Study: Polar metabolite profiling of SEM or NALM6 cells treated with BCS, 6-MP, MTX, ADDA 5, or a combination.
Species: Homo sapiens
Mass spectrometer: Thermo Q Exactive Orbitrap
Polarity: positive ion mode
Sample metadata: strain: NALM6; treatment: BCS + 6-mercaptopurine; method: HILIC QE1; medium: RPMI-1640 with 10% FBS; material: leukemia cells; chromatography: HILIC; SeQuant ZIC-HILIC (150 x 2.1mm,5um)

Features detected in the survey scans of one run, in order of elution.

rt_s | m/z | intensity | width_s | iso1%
266 | 186.067 | 4.3e5 | 13 | -
266 | 186.088 | 2.2e5 | 19 | -
266 | 173.084 | 1.6e5 | 14 | -
266 | 330.081 | 1.3e5 | 37 | -
267 | 153.042 | 1.5e5 | 48 | -
267 | 203.074 | 1.1e5 | 17 | -
269 | 336.023 | 7.9e5 | 48 | -
269 | 379.976 | 5.0e5 | 21 | -
269 | 395.995 | 4.2e5 | 89 | -
269 | 377.984 | 3.6e5 | 21 | -
269 | 365.996 | 3.2e5 | 32 | -
269 | 413.021 | 2.7e5 | 81 | -
269 | 227.077 | 2.6e5 | 14 | -
269 | 382.999 | 2.3e5 | 68 | -
269 | 424.026 | 2.1e5 | 68 | -
269 | 406.016 | 2.0e5 | 29 | -
269 | 610.983 | 1.6e5 | 46 | -
269 | 430.000 | 1.5e5 | 51 | -
269 | 306.118 | 1.1e5 | 19 | -
269 | 103.039 | 1.1e5 | 14 | -
269 | 333.129 | 1.0e5 | 13 | -
270 | 346.979 | 1.2e5 | 27 | -
270 | 131.085 | 1.0e5 | 25 | -
272 | 148.087 | 3.8e5 | 10 | -
272 | 420.318 | 1.0e5 | 17 | -
274 | 144.982 | 6.6e5 | 24 | -
275 | 146.980 | 3.1e5 | 24 | -
275 | 184.006 | 2.6e5 | 81 | -
275 | 112.058 | 2.5e5 | 21 | -
275 | 124.097 | 2.1e5 | 10 | -
275 | 124.101 | 1.4e5 | 11 | -
277 | 367.005 | 4.9e5 | 48 | -
277 | 362.973 | 1.7e5 | 13 | -
278 | 345.086 | 4.3e5 | 8 | -
278 | 147.055 | 8.7e4 | 11 | -
280 | 384.085 | 7.0e5 | 13 | -
280 | 398.977 | 5.0e5 | 8 | -
280 | 454.054 | 4.9e5 | 11 | -
280 | 323.087 | 4.7e5 | 11 | -
280 | 269.076 | 4.6e5 | 13 | -
280 | 242.065 | 4.4e5 | 11 | -
280 | 127.050 | 3.5e5 | 24 | -
280 | 332.097 | 3.2e5 | 16 | -
280 | 550.075 | 2.4e5 | 6 | -
280 | 352.017 | 1.6e5 | 13 | -
282 | 385.069 | 9.0e5 | 21 | 17
282 | 341.097 | 5.7e5 | 14 | -
282 | 238.082 | 5.2e5 | 19 | -
282 | 317.097 | 4.8e5 | 14 | -
282 | 351.010 | 4.1e5 | 62 | -
282 | 385.087 | 3.9e5 | 13 | -
282 | 348.064 | 3.1e5 | 11 | -
282 | 329.061 | 2.8e5 | 6 | -
282 | 264.107 | 2.5e5 | 96 | -
282 | 413.082 | 2.5e5 | 10 | -
282 | 286.091 | 2.4e5 | 21 | -
282 | 268.092 | 2.0e5 | 30 | -
282 | 251.102 | 1.9e5 | 21 | -
282 | 124.051 | 1.8e5 | 17 | -
282 | 360.111 | 1.8e5 | 13 | -
282 | 399.103 | 1.7e5 | 14 | -
282 | 199.983 | 1.5e5 | 68 | -
282 | 299.087 | 1.4e5 | 51 | -
282 | 239.102 | 1.4e5 | 24 | -
282 | 211.053 | 1.3e5 | 25 | -
282 | 273.091 | 1.3e5 | 38 | -
282 | 255.061 | 1.3e5 | 8 | -
283 | 301.048 | 7.0e5 | 43 | -
283 | 361.123 | 6.4e5 | 21 | -
283 | 387.103 | 5.9e5 | 18 | -
283 | 319.020 | 4.9e5 | 13 | -
283 | 233.113 | 4.3e5 | 13 | -
283 | 325.102 | 3.7e5 | 18 | -
283 | 316.066 | 3.6e5 | 14 | -
283 | 260.076 | 3.5e5 | 29 | -
283 | 354.082 | 2.9e5 | 13 | -
283 | 369.092 | 2.8e5 | 21 | -
283 | 338.097 | 2.4e5 | 24 | -
283 | 335.015 | 2.2e5 | 11 | -
283 | 352.320 | 1.8e5 | 49 | -
283 | 200.055 | 1.8e5 | 26 | -
283 | 318.081 | 1.7e5 | 10 | -
283 | 305.097 | 1.6e5 | 11 | -
283 | 355.113 | 1.6e5 | 30 | -
283 | 267.097 | 1.5e5 | 45 | -
283 | 350.107 | 1.5e5 | 16 | -
283 | 166.071 | 1.4e5 | 33 | -
283 | 371.108 | 1.3e5 | 6 | -
283 | 188.091 | 1.2e5 | 11 | -
283 | 172.133 | 1.2e5 | 53 | -
285 | 188.055 | 6.5e5 | 16 | -
285 | 227.066 | 5.9e5 | 19 | -
285 | 816.931 | 5.4e5 | 14 | -
285 | 138.115 | 4.8e5 | 41 | -
285 | 259.092 | 3.7e5 | 32 | -
285 | 187.180 | 3.7e5 | 17 | -
285 | 162.076 | 3.4e5 | 32 | -
285 | 212.055 | 3.0e5 | 66 | -
285 | 357.092 | 2.1e5 | 19 | -
285 | 189.065 | 2.0e5 | 13 | -
285 | 217.118 | 1.9e5 | 11 | -
285 | 329.097 | 1.9e5 | 30 | -
285 | 181.097 | 1.7e5 | 21 | -
285 | 252.097 | 1.4e5 | 35 | -
285 | 338.157 | 1.3e5 | 61 | -
285 | 191.081 | 1.3e5 | 17 | -
285 | 302.086 | 1.2e5 | 17 | -
285 | 398.119 | 1.1e5 | 10 | -
286 | 460.041 | 6.0e5 | 10 | -
286 | 299.123 | 5.6e5 | 22 | -
286 | 244.093 | 5.3e5 | 19 | -
286 | 233.065 | 4.5e5 | 49 | -
286 | 196.108 | 3.7e5 | 18 | -
286 | 356.108 | 2.8e5 | 19 | -
286 | 296.097 | 2.7e5 | 19 | -
286 | 746.604 | 2.6e5 | 51 | -
286 | 317.133 | 2.5e5 | 29 | -
286 | 206.066 | 2.5e5 | 21 | -
286 | 89.071 | 2.4e5 | 13 | -
286 | 284.123 | 2.0e5 | 30 | -
286 | 394.070 | 1.9e5 | 18 | -
286 | 389.118 | 1.8e5 | 26 | -
286 | 381.171 | 1.8e5 | 22 | -
286 | 350.080 | 1.8e5 | 10 | -
286 | 280.100 | 1.7e5 | 34 | -
286 | 185.044 | 1.6e5 | 123 | -
286 | 680.479 | 1.6e5 | 103 | -
286 | 167.045 | 1.5e5 | 66 | -
286 | 194.044 | 1.4e5 | 38 | -
286 | 256.081 | 1.3e5 | 45 | -
286 | 283.038 | 1.3e5 | 11 | -
286 | 157.043 | 1.3e5 | 21 | -
286 | 396.085 | 1.3e5 | 6 | -
286 | 344.097 | 1.2e5 | 30 | -
286 | 221.085 | 1.2e5 | 11 | -
286 | 210.087 | 1.2e5 | 11 | -
286 | 255.108 | 1.1e5 | 14 | -
286 | 327.081 | 1.1e5 | 14 | -
288 | 154.061 | 6.9e5 | 21 | -
288 | 101.071 | 6.0e5 | 11 | -
288 | 85.076 | 4.6e5 | 8 | -
288 | 277.102 | 4.6e5 | 16 | -
288 | 200.103 | 3.4e5 | 32 | -
288 | 124.096 | 3.3e5 | 21 | -
288 | 122.071 | 3.0e5 | 14 | -
288 | 260.124 | 3.0e5 | 42 | -
288 | 119.085 | 2.5e5 | 90 | -
288 | 76.039 | 2.4e5 | 35 | -
288 | 115.050 | 2.3e5 | 18 | -
288 | 359.126 | 2.1e5 | 30 | -
288 | 303.118 | 2.0e5 | 46 | -
288 | 298.103 | 1.9e5 | 19 | -
288 | 378.075 | 1.9e5 | 26 | -
288 | 274.091 | 1.8e5 | 70 | -
288 | 437.079 | 1.8e5 | 24 | -
288 | 164.091 | 1.8e5 | 6 | -
288 | 258.060 | 1.8e5 | 24 | -
288 | 350.157 | 1.7e5 | 43 | -
288 | 161.082 | 1.5e5 | 29 | -
288 | 170.044 | 1.5e5 | 14 | -
288 | 467.090 | 1.5e5 | 8 | -
288 | 155.034 | 1.4e5 | 27 | -
288 | 102.091 | 1.2e5 | 72 | -
288 | 384.103 | 1.2e5 | 13 | -
289 | 140.082 | 8.3e5 | 13 | -
289 | 112.050 | 8.2e5 | 18 | -
289 | 82.052 | 8.0e5 | 11 | -
289 | 331.113 | 7.2e5 | 40 | -
289 | 111.066 | 5.8e5 | 10 | -
289 | 732.553 | 4.8e5 | 29 | -
289 | 163.097 | 4.7e5 | 10 | -
289 | 138.066 | 4.5e5 | 19 | -
289 | 72.068 | 4.2e5 | 10 | -
289 | 87.092 | 4.1e5 | 10 | -
289 | 139.074 | 4.0e5 | 8 | -
289 | 111.091 | 3.7e5 | 19 | -
289 | 99.055 | 3.6e5 | 10 | -
289 | 130.061 | 3.1e5 | 38 | -
289 | 185.055 | 2.7e5 | 32 | -
289 | 103.086 | 2.6e5 | 14 | -
289 | 365.090 | 2.5e5 | 19 | -
289 | 112.087 | 2.5e5 | 22 | -
289 | 150.102 | 1.9e5 | 57 | -
289 | 784.582 | 1.8e5 | 37 | -
289 | 718.573 | 1.8e5 | 30 | -
289 | 347.144 | 1.8e5 | 40 | -
289 | 746.567 | 1.8e5 | 14 | -
289 | 378.169 | 1.7e5 | 54 | -
289 | 663.452 | 1.7e5 | 38 | -
289 | 345.129 | 1.7e5 | 94 | -
289 | 744.588 | 1.6e5 | 22 | -
289 | 735.572 | 1.6e5 | 8 | -
289 | 238.089 | 1.5e5 | 38 | -
289 | 783.570 | 1.4e5 | 11 | -
289 | 332.145 | 1.4e5 | 48 | -
289 | 258.097 | 1.2e5 | 18 | -
289 | 258.108 | 1.2e5 | 46 | -
291 | 227.102 | 5.7e5 | 26 | -
291 | 190.071 | 4.7e5 | 29 | -
291 | 787.603 | 3.8e5 | 14 | -
